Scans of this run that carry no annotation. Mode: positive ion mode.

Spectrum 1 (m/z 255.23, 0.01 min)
81.060 7
95.108 18
109.050 19
121.142 9
123.162 3
149.117 62
205.050 100

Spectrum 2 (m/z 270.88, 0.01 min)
121.040 69
124.918 10
144.992 26
146.909 53
148.993 18
157.136 25
159.203 23
160.875 26
186.035 9
187.129 28
189.123 29
195.852 19
201.075 22
205.132 32
225.104 9
227.092 23
229.127 22
229.906 19
248.009 38
253.153 100

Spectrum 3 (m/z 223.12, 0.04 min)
109.055 11
117.142 18
119.887 5
125.135 14
134.968 5
136.916 18
139.010 14
141.010 5
145.053 13
147.069 10
147.993 6
151.161 5
152.987 17
165.134 8
167.033 7
178.871 10
181.208 35
187.126 5
192.961 28
195.176 3
200.197 4
201.990 9
205.142 100
206.245 6
208.140 5

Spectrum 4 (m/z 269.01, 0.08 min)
99.102 7
133.104 7
145.151 9
155.203 6
163.162 17
175.217 7
183.136 10
188.860 8
191.083 5
199.059 9
201.056 43
209.197 5
218.791 28
223.803 10
233.125 13
250.989 100

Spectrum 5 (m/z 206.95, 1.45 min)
68.902 6
95.004 18
124.157 25
128.083 44
137.052 20
149.161 11
150.175 16
151.035 80
162.885 15
165.214 19
175.229 65
179.150 92
188.819 100
195.983 24
200.983 27

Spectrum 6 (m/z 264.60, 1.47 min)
116.998 12
131.120 6
135.953 10
155.829 6
187.068 10
190.232 18
190.910 20
202.962 8
204.257 19
227.152 7
227.994 14
231.138 7
235.786 15
237.149 11
241.759 100
244.127 16
244.908 30
245.949 28
249.222 8
250.859 59
252.117 14
252.782 16
254.164 62
255.222 15
256.188 22
259.281 7

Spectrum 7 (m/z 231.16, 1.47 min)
84.038 48
85.036 8
125.855 47
130.139 100
144.996 6
154.078 16
171.878 81
172.938 5
173.987 3
175.052 18
177.124 4
184.867 8
187.031 9
189.036 14
202.775 76
213.002 24
216.198 15
216.982 6
217.932 22
219.043 73
219.820 68

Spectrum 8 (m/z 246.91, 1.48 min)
152.097 4
182.133 4
189.063 11
197.992 3
200.033 20
201.146 5
217.901 8
218.935 16
221.744 4
227.918 5
234.050 4
234.819 5
237.155 11
238.030 15
238.963 32
239.969 68
240.952 100

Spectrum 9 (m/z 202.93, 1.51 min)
99.035 34
102.083 17
118.849 11
133.088 19
143.012 9
159.069 11
159.984 18
172.052 12
172.799 33
175.111 100
175.894 11
188.213 12
189.153 31
191.782 88

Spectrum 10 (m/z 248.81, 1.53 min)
136.016 40
137.101 3
174.839 3
188.850 10
189.972 7
190.936 9
198.872 4
202.022 7
204.192 6
205.075 5
210.114 3
219.115 11
219.821 13
220.782 10
223.912 8
224.822 62
228.024 4
229.187 7
229.975 6
230.824 28
238.256 8
238.953 14
240.267 21
241.296 53
242.133 83
243.181 100
247.120 10

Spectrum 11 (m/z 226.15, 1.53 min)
140.179 4
180.203 9
182.207 100
184.049 48
208.164 33

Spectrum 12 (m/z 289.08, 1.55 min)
186.063 19
199.027 4
211.998 7
221.182 6
230.014 98
274.029 100

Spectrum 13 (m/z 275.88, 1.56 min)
105.058 13
153.977 15
185.906 8
194.914 9
208.063 11
214.183 8
216.221 41
227.022 12
229.273 8
232.064 100
240.913 9
241.899 13
242.756 14
249.892 12
252.950 18
258.225 31
259.819 10
261.020 21
263.228 11
266.821 30
269.703 11
273.793 29

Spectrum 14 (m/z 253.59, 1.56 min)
111.882 24
137.024 100
159.124 18
173.950 27
179.149 37
191.785 30
193.177 44
194.158 34
195.845 72
197.005 29
202.982 38
206.815 48
208.981 31
216.877 59
225.055 54
226.258 28
231.923 55
236.008 19

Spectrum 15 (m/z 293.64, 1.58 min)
224.266 10
231.041 10
234.068 100
249.973 13
250.840 12
255.805 21
258.798 11
271.035 12
274.984 72
276.156 59
280.302 29
281.158 32
282.246 32
284.126 25
285.318 36
291.941 24

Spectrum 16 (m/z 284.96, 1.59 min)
170.983 40
196.888 46
198.220 40
199.076 53
225.221 40
226.260 100
227.250 22
229.062 37
235.866 42
239.965 21
241.120 40
241.788 23
254.831 36
257.099 97
259.881 24
261.077 34
266.960 35
273.913 88
275.108 66

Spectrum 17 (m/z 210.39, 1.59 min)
84.101 31
97.886 62
133.974 26
134.820 22
150.112 15
164.163 51
174.138 55
177.081 39
190.818 22
191.889 93
192.897 100
200.940 22
204.087 38
204.766 92

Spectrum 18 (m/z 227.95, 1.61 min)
124.994 17
127.112 10
142.156 100
169.068 17
172.084 10
183.189 33
184.046 7
186.204 12
196.929 25
203.819 20
206.988 16
209.026 34
210.192 91
211.168 12
212.168 8
216.152 17
217.268 80
217.997 52
219.160 16
222.801 7

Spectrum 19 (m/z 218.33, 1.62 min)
160.963 15
176.194 48
192.198 32
192.935 25
193.854 18
205.914 19
207.241 15
211.232 25
212.094 100

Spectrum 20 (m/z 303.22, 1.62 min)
102.037 19
130.141 21
132.081 5
147.948 36
198.101 7
215.792 10
234.993 3
242.842 3
244.062 35
257.093 10
269.941 4
284.957 9
288.065 100

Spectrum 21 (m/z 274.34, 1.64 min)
194.199 7
212.954 6
214.105 8
215.061 6
223.892 6
226.045 6
228.157 19
229.841 10
232.096 13
235.024 11
236.012 12
242.160 68
245.925 14
250.207 10
256.190 100
258.907 17
261.759 12
268.801 6

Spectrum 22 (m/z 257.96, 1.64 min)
88.001 16
173.206 10
184.913 17
214.184 42
226.199 9
233.899 23
240.147 50
241.125 75
242.736 21
245.288 23
247.182 100
247.987 43
251.193 54
252.067 9

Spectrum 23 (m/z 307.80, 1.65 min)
164.106 42
235.126 59
252.174 54
254.040 61
263.064 38
264.281 93
276.900 41
277.836 62
288.804 100
295.760 46
298.724 60
304.365 90

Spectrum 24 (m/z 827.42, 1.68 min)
703.433 30
728.737 41
745.021 100
747.109 17
761.785 42
766.372 61
776.236 20
778.689 38
784.566 36
787.108 55
788.888 46
791.449 94
792.471 93
794.624 67
806.444 42
807.689 31
809.100 17
812.921 66
815.214 74
819.730 27
822.815 17

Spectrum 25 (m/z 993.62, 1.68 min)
816.533 31
880.217 28
896.573 48
898.741 83
907.569 21
910.462 20
931.252 21
934.939 44
936.132 32
936.912 34
946.384 39
951.361 66
953.956 49
956.094 49
958.310 100
960.454 27
968.489 49
975.598 70
977.537 40
978.311 11
979.450 26
983.443 47
985.921 74

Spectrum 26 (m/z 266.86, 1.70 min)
136.102 8
207.033 3
208.186 4
208.873 6
222.163 11
238.084 11
239.736 5
249.153 38
250.138 7
252.060 100
256.172 7
257.204 6
258.184 7
261.897 4
263.830 8

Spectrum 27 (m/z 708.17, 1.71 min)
604.690 32
638.269 38
643.679 32
651.428 33
654.565 32
659.431 85
661.918 27
669.332 44
670.656 53
671.427 54
673.370 38
677.074 64
678.504 100
681.646 33
684.824 32
687.821 51
688.935 41
692.523 38
696.509 32
697.672 57
698.763 80
700.500 34
705.813 59

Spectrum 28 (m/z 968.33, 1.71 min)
732.725 12
898.450 42
903.676 18
905.865 21
907.991 29
917.527 57
922.317 38
923.341 29
930.505 24
936.768 6
939.866 9
941.588 35
952.556 100
955.216 14
964.994 22

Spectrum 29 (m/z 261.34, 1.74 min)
112.108 11
113.093 7
114.110 8
117.001 20
148.093 6
158.798 12
174.862 23
183.093 8
199.920 8
201.035 9
203.068 100
214.949 28
216.973 22
218.159 21
218.989 23
219.880 12
225.087 9
230.010 7
231.092 20
231.941 23
235.863 11
236.855 8
237.776 7
243.029 51
249.267 23
250.234 25
252.283 23
258.750 15

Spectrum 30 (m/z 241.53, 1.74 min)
84.067 31
126.054 4
128.067 36
144.104 22
166.208 3
180.169 4
182.118 4
183.138 7
184.150 4
192.970 8
196.077 100
197.000 7
199.146 4
205.146 4
210.260 3
212.130 4
213.076 9
223.085 15
224.168 13
227.974 6
229.905 6

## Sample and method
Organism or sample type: Okeania lorea
Mass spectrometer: LTQ Advantage Max spectrometer
Study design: Cyanobacterial samples identified as Okeania lorea were analysed by LC-MS/MS for GNPS molecular networking.
Method: LTQ Advantage Max
Project: Cyanobacteria, Okeania lorea
